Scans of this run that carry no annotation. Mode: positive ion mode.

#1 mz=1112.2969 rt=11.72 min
strong (>30%): 429.0827 359.0195 356.0628 355.0613 299.0517 239.0783 225.0246
medium (5-30%): 504.1108 503.1000 475.0034 431.0833 430.0868 418.9920 417.0323 415.0319 361.0194 360.0208 358.0614 357.0568 344.9654 342.0058 341.0087 313.1028 301.0441 300.0481 295.0916 284.9964 281.0388 266.9824 241.0723 240.0788 222.0671 221.0661 167.0342 149.0201 147.0390

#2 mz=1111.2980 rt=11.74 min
strong (>30%): 429.0818 359.0202 356.0616 355.0600 299.0497 239.0784 225.0260 221.0665
medium (5-30%): 504.0995 431.0819 430.0816 418.9908 417.0311 415.0291 373.0709 361.0219 360.0199 357.0557 343.0043 341.0080 313.1013 301.0442 300.0499 295.0904 284.9976 282.0363 281.0383 241.0756 240.0790 226.0246 222.0684 207.0128 167.0328 149.0196 147.0397 73.0095

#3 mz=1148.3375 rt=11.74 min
strong (>30%): 445.1164 429.0835 371.0923 359.0189 356.0606 355.0595 299.0493
medium (5-30%): 503.1051 447.1136 446.1175 431.0764 430.0829 415.0262 374.0921 373.0894 372.0934 361.0170 360.0223 358.0594 357.0589 341.0079 301.0448 300.0514 297.0707 284.9966 282.0363 281.0342 239.0776 225.0249 223.0450 149.0201
weak (<5%): 505.1053 504.1007 432.0835 285.9946 221.0706

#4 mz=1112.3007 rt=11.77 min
strong (>30%): 429.0828 359.0185 355.0606 299.0493 281.0374 239.0786 225.0256 221.0667
medium (5-30%): 503.1043 431.0816 430.0808 418.9912 416.0313 415.0321 373.0743 369.1128 361.0150 360.0202 358.0592 357.0589 356.0625 344.9651 342.0109 341.0082 301.0493 300.0492 295.0862 284.9940 282.0387 241.0760 240.0802 223.0473 207.0142 167.0313 149.0196 147.0388

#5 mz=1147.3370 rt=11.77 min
strong (>30%): 429.0820 371.0918 356.0615 355.0602 299.0501
medium (5-30%): 447.1209 446.1153 445.1177 431.0826 430.0842 373.0849 372.0935 361.0178 360.0227 359.0186 357.0610 341.0089 301.0471 300.0470 284.9957 281.0369 239.0808 223.0460 221.0645 149.0178
weak (<5%): 1144.2112 1143.2318 504.1069 503.1080 415.0327 374.0908 358.0606 343.0039 297.0735 266.9836 225.0244

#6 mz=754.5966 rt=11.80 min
strong (>30%): 687.6108 686.6091
medium (5-30%): 689.6200 688.6169
weak (<5%): 752.3472 751.3502 708.5941

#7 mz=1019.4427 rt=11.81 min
strong (>30%): 1019.4419
weak (<5%): 684.5721 387.2731 357.0576 356.0632 299.0552 239.0799 237.0649

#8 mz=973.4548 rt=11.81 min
strong (>30%): 973.4556
weak (<5%): 971.7931 970.6627 969.2584 670.9514 460.9630 415.3178 357.0598 356.0721 355.0584 240.0839 239.0776 221.0626 168.0323

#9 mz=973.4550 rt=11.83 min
strong (>30%): 973.4557
weak (<5%): 971.6774 429.0803 416.3290 415.3232 371.0930 359.0240 357.0595 355.0590 299.0534

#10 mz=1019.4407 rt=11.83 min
strong (>30%): 1019.4425
weak (<5%): 1005.6039 948.3245 635.1497 462.3159 431.0893 429.0784 387.2804 357.0551 355.0613

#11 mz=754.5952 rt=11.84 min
strong (>30%): 687.6127 686.6064
medium (5-30%): 688.6136
weak (<5%): 751.3421

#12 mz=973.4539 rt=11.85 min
strong (>30%): 973.4547
weak (<5%): 971.4750 970.6896 969.6787 561.1292 559.1317 490.3364 415.3144 373.0938 357.0564 355.0676 299.0495 285.0015 267.2565 239.0794 225.0267 221.0645 149.0206

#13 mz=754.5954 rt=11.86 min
strong (>30%): 687.6083 686.6067
medium (5-30%): 688.6140
weak (<5%): 708.5958 689.6124

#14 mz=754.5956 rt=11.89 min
strong (>30%): 687.6088 686.6068
medium (5-30%): 688.6155 618.5743
weak (<5%): 752.6075 751.5943 751.3504 709.5980 708.5870 689.6239 683.6032

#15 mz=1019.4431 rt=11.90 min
strong (>30%): 1019.4412
weak (<5%): 1017.6804 685.3781 387.2865 355.0596 131.0276

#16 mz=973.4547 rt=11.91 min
strong (>30%): 973.4528
weak (<5%): 971.1664 970.6398 970.1605 429.0812 355.0550 299.0507 239.0752

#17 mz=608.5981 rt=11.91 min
strong (>30%): 264.2527 250.2373 236.2205
medium (5-30%): 590.5876 355.0598 282.2680 268.2560 265.2568 254.2310 252.2545 251.2390 238.2316 237.2244 224.2190 222.2029
weak (<5%): 606.4180 605.5272 605.4313 591.5878 573.5719 572.5668 418.9941 354.3574 340.3420 311.2939 299.0463 292.2916 278.2698 255.2346 240.2202 223.2020 208.1876 111.0866 95.0537 93.0385 82.0285

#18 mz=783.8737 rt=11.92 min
strong (>30%): 783.8760
medium (5-30%): 782.1940 781.5565 781.1805 781.0473 780.5501 719.6351 718.6317
weak (<5%): 782.0547 781.7117 781.6604 781.4761 780.6856 746.5511 741.4968 714.6731 713.6195 712.6306 645.5997 644.5938 621.4307 612.4172 583.9162 563.3665 496.8291 468.8223 468.3037 467.2995 438.7802 380.2357 367.1624 351.7208 233.1602 215.1236

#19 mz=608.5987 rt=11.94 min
strong (>30%): 264.2546 250.2370 236.2206
medium (5-30%): 590.5792 573.5841 355.0591 283.2627 282.2644 278.2685 265.2533 254.2313 252.2526 251.2417 238.2335 237.2222 224.2182 222.2020 208.1876
weak (<5%): 606.4259 592.5944 591.5977 467.3819 437.4282 356.0702 299.0544 285.0022 269.2484 268.2476 253.2529 240.1917 210.2021 121.0693 82.0305 79.0189

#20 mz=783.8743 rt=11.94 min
strong (>30%): 783.8756 718.6341
medium (5-30%): 782.1906 782.0540 781.5504 781.1863 781.0541 780.5527 719.6403
weak (<5%): 781.6589 780.6226 741.4902 740.6225 720.6448 714.6351 713.6239 712.6227 699.4813 644.6049 619.5335 612.4014 554.3698 525.8290 525.3470 501.3221 496.3238 380.7275 371.7290 342.2083 267.1590 186.1017 117.0630

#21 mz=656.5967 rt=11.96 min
strong (>30%): 656.5959
weak (<5%): 654.4368 653.5737 341.0170 262.2351

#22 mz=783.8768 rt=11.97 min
strong (>30%): 783.8762 781.0517 780.5524 719.6386 718.6346
medium (5-30%): 782.1977 782.0495 781.5492 781.1977 720.6449 712.6242 496.3348
weak (<5%): 781.6914 741.5184 740.6104 714.6392 713.6299 619.5394 525.8487 525.3493 466.2961 286.8508 267.1647 215.1279 175.1085

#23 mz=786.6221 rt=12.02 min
strong (>30%): 719.6382 718.6342
medium (5-30%): 784.8751 784.5424 784.2026 783.8710 783.5408 720.6392
weak (<5%): 783.1939 741.6139 740.6113 721.6328

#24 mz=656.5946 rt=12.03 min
strong (>30%): 656.5943
medium (5-30%): 262.2379
weak (<5%): 654.4056 654.3671 653.5540 446.3301 428.3214 240.0734

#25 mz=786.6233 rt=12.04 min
strong (>30%): 719.6382 718.6340
medium (5-30%): 784.5422 784.2097 783.8743 783.5419 720.6428
weak (<5%): 783.1951 740.6171 721.6465

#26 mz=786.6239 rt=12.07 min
strong (>30%): 719.6390 718.6329
medium (5-30%): 784.2094 783.8762 783.5417 720.6404
weak (<5%): 784.8787 784.5427 741.6205 740.6153

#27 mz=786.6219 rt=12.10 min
strong (>30%): 719.6384 718.6331
medium (5-30%): 784.2092 783.8748 783.5386 720.6357
weak (<5%): 784.8626 784.5430 783.1990 741.6141 740.6135 563.4622

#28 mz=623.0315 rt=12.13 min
strong (>30%): 623.0324 540.0024
medium (5-30%): 621.4120 558.0152 541.0062 477.9860 475.9883 455.9829 415.9651 413.9690 393.9630 368.2151 351.9493 331.9417
weak (<5%): 526.4905 457.9756 395.9597 353.9405

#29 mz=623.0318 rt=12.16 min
strong (>30%): 623.0329 540.0046 477.9851
medium (5-30%): 621.4178 620.4290 558.0146 541.0079 526.4944 475.9907 455.9827 415.9667 413.9697 393.9626 368.2125 331.9436
weak (<5%): 559.0152 478.9792 457.9771 373.9563 353.9483 351.9507 290.9148 287.9348 264.2524

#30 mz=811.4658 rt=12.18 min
strong (>30%): 811.4655
medium (5-30%): 583.2525 555.2200
weak (<5%): 809.5624 809.4539 808.4895 646.4434 591.4918 590.4851 589.4792 585.2505 584.2573 579.2773 557.2159 556.2244 353.2542 336.9160 329.0190 313.2612 301.1998 288.9831 273.1639 270.9714 230.9764 200.9333

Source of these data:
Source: Cyanobacteria
Mass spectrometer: maXis
Run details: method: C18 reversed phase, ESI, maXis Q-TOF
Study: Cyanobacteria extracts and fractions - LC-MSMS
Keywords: Cyanobacteria
